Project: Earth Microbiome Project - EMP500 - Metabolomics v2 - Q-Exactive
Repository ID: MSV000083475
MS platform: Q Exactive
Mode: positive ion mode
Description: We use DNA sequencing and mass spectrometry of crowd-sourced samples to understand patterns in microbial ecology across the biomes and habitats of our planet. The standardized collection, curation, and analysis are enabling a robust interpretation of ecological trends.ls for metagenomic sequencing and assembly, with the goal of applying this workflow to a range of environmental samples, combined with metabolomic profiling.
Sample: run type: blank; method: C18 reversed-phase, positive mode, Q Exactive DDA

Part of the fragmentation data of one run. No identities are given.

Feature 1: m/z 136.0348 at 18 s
      m/z   rel_int
-------------------
  73.0287        43
  75.9356        73
  76.9331        90
  84.9596        44
  94.8992        51
  95.8986        67
  97.0078        85
  99.0032       152
 107.0853        66
 113.0188       438
 117.9594        63
 122.0191       999
 136.0350       315

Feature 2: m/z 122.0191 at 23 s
      m/z   rel_int
-------------------
  55.9349        14
  60.9869        17
  62.9294        31
  72.9374       145
  78.9971        53
  84.9596        17
  90.9476        56
  97.0075       240
  99.0032        34
 100.0248        14
 104.0085        33
 113.9635        22
 120.0241        17
 122.0191       999

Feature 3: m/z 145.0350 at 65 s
      m/z   rel_int
-------------------
  84.9598       106
  97.0077       104
 121.9660        81
 122.0191       999

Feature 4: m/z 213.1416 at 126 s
      m/z   rel_int
-------------------
 129.0476       239
 140.0804        63
 145.0427       408
 154.1618        69
 172.9146        71
 179.0990        78
 195.1313       165
 197.1098       143
 213.1419       999

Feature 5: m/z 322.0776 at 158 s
      m/z   rel_int
-------------------
 267.0004        66
 281.0521       106
 283.0301       120
 299.0618       999
 300.0624       104

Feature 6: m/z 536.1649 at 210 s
      m/z   rel_int
-------------------
  73.0470       135
  91.0572       240
 149.0448       194
 167.0554       444
 225.0434        46
 239.0950        95
 281.0507       137
 283.0303        56
 299.0616       999
 300.0609        82
 344.9771       114
 359.0294        76
 415.0363       103

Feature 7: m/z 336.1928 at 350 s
      m/z   rel_int
-------------------
  64.9778       999
 107.0601        84
 124.0868        42
 200.9525       157
 213.1132        52
 230.1402        42
 336.1930       997

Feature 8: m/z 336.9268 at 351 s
      m/z   rel_int
-------------------
  64.9777       999
 200.9523       115

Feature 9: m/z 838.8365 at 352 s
      m/z   rel_int
-------------------
  89.9708        51
  90.9766       353
 158.9637       386
 183.1311        54
 226.9511       999
 352.0515        61
 362.9254       199
 480.8525        64

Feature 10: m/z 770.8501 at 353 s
      m/z   rel_int
-------------------
  90.9764       409
 158.9637       436
 196.2397        50
 226.9515       999
 290.8086        47
 294.9408        64
 362.9265       155
 461.9236        70

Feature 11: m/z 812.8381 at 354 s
      m/z   rel_int
-------------------
  64.9777       447
  65.0101        61
  90.9767       207
  91.8636        60
 200.9523       999
 226.9509       109
 334.1989        75
 336.9272       288
 404.9166       133

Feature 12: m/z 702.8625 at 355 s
      m/z   rel_int
-------------------
  90.9766       583
 158.9640       755
 226.9512       999
 294.9392        46
 362.9261       123

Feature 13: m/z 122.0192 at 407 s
      m/z   rel_int
-------------------
  55.9349        23
  56.9652        19
  60.9867        29
  62.9295        60
  72.9374       413
  78.9973        55
  79.0180        36
  80.9451        38
  88.0232        22
  90.9477       165
  97.0075       195
  99.0034        36
  99.9478        35
 104.0088        34
 108.9580        27
 113.9638        59
 116.9661        92
 122.0192       999

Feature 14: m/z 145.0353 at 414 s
      m/z   rel_int
-------------------
  62.9295        56
  84.9598       114
  97.0078        88
 121.9662       178
 122.0192       999

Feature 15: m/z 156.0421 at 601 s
      m/z   rel_int
-------------------
  72.9374       707
  73.9376        83
  74.0966       153
  90.9477       228
  99.9111        46
 113.9636       999
 114.9650        78
 115.9635       102
 128.0433        50
 130.0629       162
 131.9741       373
 132.9761        72
 139.0637        51
 156.0422       928

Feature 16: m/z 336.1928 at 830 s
      m/z   rel_int
-------------------
  64.9778       909
 107.0602        65
 189.1135        40
 200.9521       123
 230.1400        66
 336.1929       999

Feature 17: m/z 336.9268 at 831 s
      m/z   rel_int
-------------------
  64.9777       999
 107.0602        43
 200.9516       110

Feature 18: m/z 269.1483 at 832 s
      m/z   rel_int
-------------------
  52.9666        52
  64.9778       150
 212.0965        62
 228.1225       171
 269.1484       999

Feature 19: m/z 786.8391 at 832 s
      m/z   rel_int
-------------------
  64.9778       355
 174.9528       999
 200.9521       408
 223.9165        91
 242.9397       144
 254.0734        77
 310.9272       261
 378.9157       186
 459.2020        87
 503.5246        78
 781.9955       106

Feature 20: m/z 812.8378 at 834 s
      m/z   rel_int
-------------------
  64.9778       357
  90.9764       122
 158.9639        95
 200.9520       999
 226.9523       162
 274.8664        54
 336.9254       226
 404.9138       108
 746.2822        64
 756.8181        61

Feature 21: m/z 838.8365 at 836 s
      m/z   rel_int
-------------------
  50.9143        45
  90.9766       387
  91.8641        66
 158.9638       596
 226.9512       999
 362.9245       121
 622.9880        71

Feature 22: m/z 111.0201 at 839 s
      m/z   rel_int
-------------------
  77.9989        94
  87.0040       999
  88.0040       213
  96.0091       117
  97.0094       117

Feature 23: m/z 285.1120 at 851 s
      m/z   rel_int
-------------------
  60.0812       205
  86.0855       106
 131.0493       289
 181.0493       353
 206.8877       369
 224.8977       232
 234.8825       140
 262.8779       291
 285.1124       999

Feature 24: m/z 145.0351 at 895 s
      m/z   rel_int
-------------------
  84.9597        77
  97.0074       104
 121.9662       143
 122.0191       999
